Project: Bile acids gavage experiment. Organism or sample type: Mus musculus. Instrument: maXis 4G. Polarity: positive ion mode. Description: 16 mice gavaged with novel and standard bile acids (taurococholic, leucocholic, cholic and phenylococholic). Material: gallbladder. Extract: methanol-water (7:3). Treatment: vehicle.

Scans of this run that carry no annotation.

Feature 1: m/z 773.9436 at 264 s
480.276:100, 481.280:32, 462.266:24, 498.286:22, 482.277:8, 516.298:7, 499.289:7, 463.267:6, 126.022:6, 337.252:3, 517.297:3, 500.291:2, 355.262:2, 464.269:2, 496.270:2, 450.264:1, 338.254:1, 483.284:1

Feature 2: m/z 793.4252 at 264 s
480.274:100, 538.282:67, 481.278:42, 498.292:38, 539.286:20, 462.267:17, 516.296:16, 482.275:14, 517.305:10, 126.024:10, 499.285:9, 337.257:8, 520.264:6, 533.328:6, 463.270:6, 766.419:5, 481.230:5, 450.264:5, 536.255:5, 515.298:4, 534.322:4, 534.358:4

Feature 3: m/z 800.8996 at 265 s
480.275:100, 481.277:46, 538.278:33, 498.294:26, 462.265:25, 482.271:21, 516.295:17, 540.275:8, 464.268:8, 463.269:8, 518.297:7, 517.303:7, 539.295:6, 516.175:6, 355.215:6, 483.273:5, 422.143:5, 480.202:5, 500.284:5, 792.928:5, 499.278:5, 798.894:4

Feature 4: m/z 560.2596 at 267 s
560.261:100, 558.243:23, 462.260:11, 82.073:8, 524.193:7, 524.245:7, 126.024:7, 128.021:6, 307.008:6, 133.085:6, 167.106:6, 209.137:6, 159.110:6, 555.208:5, 209.053:5, 554.252:5, 426.090:5, 109.094:5, 84.048:5

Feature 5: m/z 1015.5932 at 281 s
462.262:100, 480.276:74, 498.288:68, 516.293:54, 481.280:30, 463.270:29, 499.291:19, 482.284:13, 337.257:11, 464.285:11, 517.294:10, 464.259:10, 518.299:9, 500.286:7, 478.249:5, 353.055:5, 105.072:4, 208.065:4, 516.207:4, 533.331:4, 1001.564:4

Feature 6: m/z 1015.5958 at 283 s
462.267:100, 480.274:80, 498.285:61, 516.296:34, 463.269:28, 481.276:27, 464.269:18, 499.287:17, 465.267:8, 517.301:8, 462.215:7, 337.252:6, 498.221:5, 500.300:4, 397.263:4, 518.301:4, 1015.581:4, 355.265:4, 500.269:3, 338.253:3, 339.257:3, 171.112:2

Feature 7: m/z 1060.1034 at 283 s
516.297:100, 1031.595:89, 533.322:87, 498.288:86, 480.275:56, 1032.599:52, 1053.569:48, 1033.598:41, 1054.579:39, 499.282:26, 534.335:26, 517.301:23, 538.285:23, 463.273:21, 481.280:21, 462.266:18, 1034.593:16, 539.279:13, 535.320:11, 1057.537:10, 145.109:8, 1044.082:8

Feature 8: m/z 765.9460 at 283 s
462.263:100, 480.275:81, 498.285:57, 516.295:47, 481.279:27, 499.290:27, 463.272:23, 464.271:22, 517.299:19, 465.278:12, 337.245:9, 500.274:7, 518.298:6, 482.300:5, 464.191:4, 460.249:3, 462.188:3, 482.275:3

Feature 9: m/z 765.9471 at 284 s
498.286:100, 462.265:96, 480.276:93, 516.295:45, 463.269:42, 481.273:27, 517.295:25, 499.292:24, 464.275:22, 337.255:11, 482.278:8, 500.288:8, 483.277:7, 518.299:7, 161.088:5, 126.024:5, 208.067:4

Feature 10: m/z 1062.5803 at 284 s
516.294:100, 533.326:98, 1031.585:73, 1032.601:58, 462.263:54, 480.272:48, 498.289:45, 1053.575:38, 1054.571:34, 538.277:34, 1033.599:32, 517.300:22, 500.282:14, 1055.556:14, 481.285:14, 499.290:13, 463.269:13, 464.274:13, 1051.547:13, 1034.574:12, 1052.587:12, 534.336:10

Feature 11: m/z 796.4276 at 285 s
538.277:100, 462.264:85, 480.274:71, 498.288:67, 516.297:38, 463.268:32, 539.279:31, 517.300:25, 533.320:21, 481.284:18, 337.251:16, 500.290:14, 499.285:14, 540.273:13, 520.274:10, 534.330:10, 464.282:10, 413.261:8, 338.270:7, 503.261:7, 533.369:6, 501.296:6

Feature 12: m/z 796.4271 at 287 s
538.282:100, 462.269:70, 516.300:60, 480.279:60, 498.288:57, 539.278:31, 517.298:25, 500.291:25, 463.271:24, 481.281:23, 533.314:21, 540.283:20, 337.253:15, 551.200:15, 499.291:15, 482.287:12, 534.335:10, 560.265:9, 465.263:8, 464.265:7, 520.274:7, 518.298:6

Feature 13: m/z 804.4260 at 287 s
480.275:100, 462.262:70, 516.293:56, 498.287:52, 538.272:34, 517.299:25, 463.267:20, 499.293:18, 533.321:16, 481.285:13, 551.209:11, 337.240:10, 539.291:10, 482.295:9, 560.251:8, 534.323:8, 535.364:8, 464.277:8, 552.188:7, 462.209:7, 552.214:7, 521.270:6

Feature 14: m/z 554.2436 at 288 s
554.244:100, 148.003:20, 536.228:15, 484.250:15, 502.252:10, 395.257:10, 462.265:8, 413.263:6, 538.280:6, 551.196:4, 520.272:4, 500.213:3, 538.246:3, 518.235:3, 396.255:3, 485.241:3, 537.234:3, 503.265:3, 414.272:3, 337.252:3, 539.281:3, 377.242:3

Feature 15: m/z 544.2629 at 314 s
544.270:100, 542.249:14, 95.091:7, 271.240:7, 143.089:7, 501.835:6, 357.843:6, 301.095:5

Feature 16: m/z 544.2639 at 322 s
544.266:100, 236.955:4, 243.937:4, 223.089:4, 348.179:4, 298.939:3, 197.133:3, 215.180:3, 344.686:3, 109.097:3, 137.094:3

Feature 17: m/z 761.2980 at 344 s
299.134:100, 475.169:41, 184.074:31, 583.259:21, 300.138:15, 129.102:12, 476.174:10, 584.260:8, 287.138:7, 120.077:7, 169.131:6, 143.021:6, 203.067:6, 584.783:6, 135.010:6, 360.020:6, 160.096:6, 645.341:6, 365.020:6, 682.078:6, 140.070:6, 484.992:5

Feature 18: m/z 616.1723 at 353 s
616.174:100, 557.158:53, 462.258:19, 558.179:17, 337.248:11, 502.253:7, 135.002:6, 614.193:6, 480.280:5, 380.153:5, 148.006:5, 395.252:5, 541.157:5, 187.089:5, 327.157:5, 359.035:5, 278.129:4, 209.063:4, 323.873:4, 371.009:4

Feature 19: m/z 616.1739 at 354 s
616.175:100, 557.160:46, 558.163:14, 614.175:5, 543.137:3, 462.263:3, 559.169:2, 337.254:2, 558.082:2, 463.285:1, 502.247:1, 539.152:1, 309.264:1, 499.160:1, 187.116:1, 532.027:1, 252.087:1, 487.852:1, 300.938:1, 181.087:1, 601.167:1, 263.920:1

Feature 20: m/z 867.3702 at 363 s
453.165:100, 454.172:30, 455.166:14, 437.189:8, 102.056:5, 365.191:3, 349.224:3, 219.139:3

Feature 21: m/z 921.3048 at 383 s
282.278:100, 104.108:47, 283.280:29, 300.291:26, 205.094:25, 811.195:23, 542.316:21, 427.216:19, 551.049:19, 282.244:19, 797.318:18, 566.322:17, 481.231:17

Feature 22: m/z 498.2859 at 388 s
184.073:100, 185.073:13, 135.008:10, 145.103:7, 164.072:6, 86.103:6, 327.218:6, 319.042:6, 159.119:5

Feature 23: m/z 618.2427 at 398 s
540.010:100, 104.109:77, 477.987:64, 184.074:56, 361.279:44, 135.000:44, 213.162:41, 354.942:35, 484.254:33, 557.173:33, 558.008:33, 227.015:32, 518.319:30, 293.936:29, 392.971:27, 522.262:27, 205.118:26, 280.969:26, 395.249:26, 395.972:25, 461.251:25

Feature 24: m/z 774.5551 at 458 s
184.072:100, 186.078:12, 185.076:11, 505.200:9, 756.529:9, 135.002:7, 313.194:6, 164.006:6, 385.259:6, 203.160:6, 350.171:5, 172.037:5

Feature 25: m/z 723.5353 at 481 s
184.073:100, 133.084:13, 540.477:11, 185.071:10, 336.953:9, 223.096:7, 664.458:7, 541.466:7, 723.542:6, 184.869:6, 448.915:6, 209.075:6, 318.072:6, 146.990:5, 293.225:5, 134.020:5, 219.213:5, 159.143:5, 248.018:5, 464.333:5, 585.491:5

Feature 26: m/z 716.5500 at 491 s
184.072:100, 577.514:31, 125.002:12, 185.075:10, 578.519:9, 159.137:9, 237.106:8, 414.198:7, 134.999:7, 398.827:7, 102.100:6, 237.201:6, 572.416:6, 105.073:5, 295.259:5, 310.923:5, 636.757:5, 585.172:5

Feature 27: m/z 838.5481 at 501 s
184.073:100, 838.546:16, 185.077:16, 147.095:10, 779.464:9, 133.086:9, 227.124:9, 123.042:7, 130.091:7, 776.599:7, 655.491:7, 133.117:7, 777.548:6, 179.062:6, 109.106:6, 203.166:6, 99.080:6, 436.941:6, 186.074:6, 652.587:6, 265.194:5, 366.185:5

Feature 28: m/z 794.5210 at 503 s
184.072:100, 611.474:13, 735.458:12, 159.137:10, 117.093:8, 134.999:8, 185.078:7, 147.103:7, 191.126:6, 790.531:5, 477.712:5, 103.073:5, 235.159:5, 95.083:4, 179.108:4, 89.062:4, 384.267:4, 320.856:4, 443.395:4, 377.120:4, 794.518:4, 188.133:4

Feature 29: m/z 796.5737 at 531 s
184.074:100, 147.101:13, 133.089:10, 794.576:7, 296.209:5, 320.863:5, 185.081:5, 177.110:5, 103.068:5, 672.387:5, 235.148:5, 237.100:5, 89.061:4, 518.349:4, 657.462:4, 209.126:4, 408.908:4, 613.481:4, 754.591:4, 178.117:4, 796.581:4

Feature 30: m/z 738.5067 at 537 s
184.071:100, 146.980:19, 597.493:14, 120.968:13, 185.071:13, 314.275:8, 173.011:8, 559.452:8, 147.098:7, 297.018:7, 89.062:6, 199.084:6, 263.187:6, 197.077:6, 205.150:6, 177.111:6, 233.165:6, 505.281:6, 580.993:6, 239.246:5, 191.113:5, 213.106:5

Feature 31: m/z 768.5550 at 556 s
184.073:100, 177.110:17, 191.127:14, 164.006:9, 235.149:7, 627.527:7, 207.166:7, 629.556:6, 115.081:6, 628.530:6, 623.504:6, 135.002:6, 315.006:6, 373.218:5, 120.968:5, 217.179:5, 630.532:5, 101.097:5, 87.049:5, 249.176:5, 175.129:5, 195.101:5

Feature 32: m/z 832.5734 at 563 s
184.074:100, 205.139:20, 133.086:17, 161.119:14, 776.590:14, 147.105:14, 832.583:13, 129.090:11, 191.130:11, 89.056:10, 199.094:10, 143.108:9, 175.099:8, 652.608:8, 101.102:7, 207.996:7, 103.081:7, 244.973:7, 649.492:7, 179.101:6, 455.356:6, 371.222:6

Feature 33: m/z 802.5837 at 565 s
184.071:100, 146.979:13, 147.098:12, 101.059:12, 623.495:11, 133.083:9, 177.112:9, 103.075:9, 185.076:8, 747.476:7, 743.456:6, 227.122:6, 677.547:5, 438.242:5, 231.125:5, 102.068:5, 353.153:4, 381.277:4, 617.455:4, 297.220:4, 744.473:4, 207.100:4

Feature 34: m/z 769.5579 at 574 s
184.073:100, 133.085:16, 625.514:15, 627.536:13, 177.112:11, 205.138:10, 145.127:9, 341.305:9, 149.120:8, 767.524:8, 146.980:7, 164.009:6, 624.496:6, 603.534:6, 185.131:6, 121.100:6, 191.128:6, 629.546:6, 253.145:5, 159.138:5, 766.542:5, 147.102:5

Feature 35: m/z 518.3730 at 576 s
361.191:100, 417.256:42, 362.188:28, 305.128:21, 473.313:21, 135.004:13, 249.068:13, 418.259:12, 474.327:10, 363.198:9, 475.327:8, 134.985:6, 251.121:6, 217.115:5, 165.094:5, 435.201:5, 516.423:5, 405.337:4, 184.897:4, 264.117:4, 361.129:4, 223.087:4

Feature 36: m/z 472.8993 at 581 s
347.176:100, 403.240:57, 135.004:39, 459.295:29, 291.116:12, 200.953:10, 85.029:5, 403.191:5, 119.089:5, 136.012:5, 344.113:4, 235.054:4, 311.146:4, 470.368:4, 253.052:4

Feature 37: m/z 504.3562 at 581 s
347.173:100, 291.111:71, 235.048:29, 403.238:27, 348.171:20, 404.232:11, 459.297:10, 291.067:8, 347.131:7, 256.926:5, 375.168:5, 292.114:5, 476.216:4, 184.882:4, 486.365:4, 367.238:4, 123.046:4, 159.119:4

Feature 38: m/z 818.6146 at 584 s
481.284:100, 184.076:28, 482.287:24, 360.314:6, 499.307:5, 309.166:4, 483.292:4, 199.096:4, 159.113:4, 191.133:3, 335.170:3, 482.230:3, 193.077:3, 188.102:3, 143.110:3, 329.190:3, 139.074:3, 189.145:3, 178.116:3, 357.209:3, 237.155:3, 363.215:3

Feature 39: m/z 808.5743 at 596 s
184.072:100, 146.983:24, 191.125:11, 625.508:9, 671.489:9, 359.205:9, 164.007:8, 205.148:8, 769.488:8, 806.564:8, 747.488:7, 623.493:7, 89.062:6, 315.173:6, 130.092:6, 167.035:6, 185.074:6, 751.548:6, 441.298:6, 558.921:5, 748.489:5, 270.983:5

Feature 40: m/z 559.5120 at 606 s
559.509:100, 135.002:13, 175.036:12, 294.911:8, 226.946:8, 557.438:7, 179.100:7, 453.250:6, 325.215:6, 169.047:6, 137.096:6, 189.055:6, 193.081:5, 352.894:5, 89.063:5, 217.022:5, 197.112:5, 293.133:5, 161.025:5

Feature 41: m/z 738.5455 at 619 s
738.549:100, 184.073:29, 270.981:22, 226.950:20, 135.003:10, 314.016:10, 421.234:9, 123.119:8, 136.077:7, 339.144:7, 537.249:7, 371.187:6, 158.954:6, 340.013:6, 441.232:6, 451.214:6, 149.020:6, 410.874:6, 272.019:6, 409.224:6, 323.144:6, 101.061:6

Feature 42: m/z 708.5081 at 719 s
607.505:100, 551.433:83, 663.582:74, 495.359:58, 664.582:37, 552.434:34, 608.512:19, 496.355:13, 640.627:7, 665.580:7, 609.505:7, 497.369:6, 439.276:6, 226.991:6, 495.309:4, 553.424:4, 507.308:4, 175.067:4, 193.124:4, 133.009:3, 291.213:3, 573.511:3

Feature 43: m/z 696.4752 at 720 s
560.609:100, 561.612:45, 562.610:14, 193.157:8, 207.139:8, 593.363:7, 392.360:7, 223.139:7, 693.757:6, 356.133:6, 323.297:6, 321.257:6, 421.203:6, 383.286:6, 288.998:6, 135.030:5, 241.050:5, 311.357:5, 243.092:5, 223.182:5, 282.085:5, 155.103:5

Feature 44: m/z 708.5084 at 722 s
607.504:100, 551.430:90, 663.575:71, 495.357:46, 608.510:33, 664.579:32, 552.435:32, 496.358:12, 609.512:10, 665.583:7, 439.282:4, 553.428:4, 175.057:2, 497.359:2, 666.586:1, 610.514:1, 440.287:1

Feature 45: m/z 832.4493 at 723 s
226.993:100, 158.995:15, 173.109:11, 561.615:10, 311.195:7, 90.995:6, 294.997:5, 160.002:5, 560.587:5, 250.046:5, 269.162:5, 830.827:5, 161.039:4, 187.060:4, 297.180:4, 401.295:4, 195.137:4, 249.208:4, 296.064:4, 695.115:4, 718.638:4

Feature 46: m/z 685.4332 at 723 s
685.559:100

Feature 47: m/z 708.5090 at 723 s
551.429:100, 607.501:88, 495.354:73, 663.574:59, 608.505:40, 552.430:38, 664.578:32, 496.359:29, 609.508:8, 665.582:8, 439.279:7, 553.434:6, 497.361:4, 440.284:4, 552.373:2, 610.499:1, 666.588:1, 123.065:1

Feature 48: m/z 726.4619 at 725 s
685.555:100, 686.559:47, 687.561:12, 688.565:1, 703.566:1

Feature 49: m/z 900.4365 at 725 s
226.992:100, 237.152:14, 158.991:13, 294.990:9, 362.986:8, 560.608:7, 229.090:6, 93.086:6, 195.134:6, 297.047:5, 234.073:5, 103.090:5, 394.253:4, 359.139:4, 650.662:4, 90.996:4, 355.093:4, 368.176:4

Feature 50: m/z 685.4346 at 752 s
123.055:100, 135.015:74, 615.565:66, 323.175:64, 177.067:61, 616.560:54, 193.094:46, 325.192:44, 165.079:41, 182.105:40, 317.201:38, 683.681:36, 483.284:36, 181.103:34, 378.791:33, 353.740:33, 279.142:32, 343.137:32, 443.012:32, 153.076:31, 391.283:31, 307.157:30

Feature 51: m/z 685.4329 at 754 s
615.542:100, 685.434:72, 367.204:44, 255.142:43, 307.181:40, 315.026:39, 252.118:38, 349.188:38, 616.553:38, 111.129:36, 187.022:35, 301.008:35, 191.046:34, 195.117:33, 237.130:33, 523.187:33, 103.022:33, 365.185:33, 283.179:32, 293.195:32, 369.218:32, 313.184:32

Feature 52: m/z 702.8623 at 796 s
226.950:100, 158.964:19, 362.924:17, 430.914:9, 294.939:4, 339.284:4, 279.263:3, 184.072:2, 90.976:2, 340.283:2, 227.949:2, 362.974:1, 504.897:1, 368.889:1, 340.259:1, 359.875:1, 411.193:1, 566.881:1, 430.837:1, 263.916:1, 228.916:1, 378.915:1

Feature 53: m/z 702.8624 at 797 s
226.950:100, 158.964:20, 362.921:17, 184.072:12, 430.913:10, 339.288:8, 294.936:7, 227.956:5, 200.952:3, 90.978:3, 340.282:3, 264.265:2, 364.255:2, 696.708:2, 91.981:2, 336.939:2, 163.138:1, 237.108:1, 514.892:1, 89.061:1, 176.978:1, 446.900:1

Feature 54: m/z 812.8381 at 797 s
184.072:100, 540.886:61, 226.951:54, 472.897:36, 608.875:24, 404.907:21, 336.932:20, 810.581:18, 809.587:17, 158.964:16, 676.858:16, 809.641:15, 200.952:15, 810.509:14, 810.639:13, 430.904:12, 362.916:11, 746.507:9, 747.524:8, 473.896:8, 786.844:8, 741.607:7

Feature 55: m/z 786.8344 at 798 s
184.073:100, 226.949:34, 378.913:22, 200.951:16, 310.927:14, 146.981:14, 446.902:12, 158.966:9, 336.929:9, 164.010:8, 784.488:7, 362.924:7, 216.923:6, 598.836:6, 745.490:6, 514.896:5, 185.992:5, 624.861:4, 242.939:4, 332.274:4, 365.072:4, 582.876:4

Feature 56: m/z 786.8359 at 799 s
184.072:100, 226.949:27, 336.926:20, 310.929:18, 378.910:14, 158.961:11, 164.008:10, 446.895:10, 200.948:9, 362.928:8, 134.094:8, 133.092:8, 647.483:8, 784.476:7, 380.955:7, 526.862:7, 174.949:6, 185.075:6, 724.490:6, 349.161:6, 469.262:6, 509.758:6
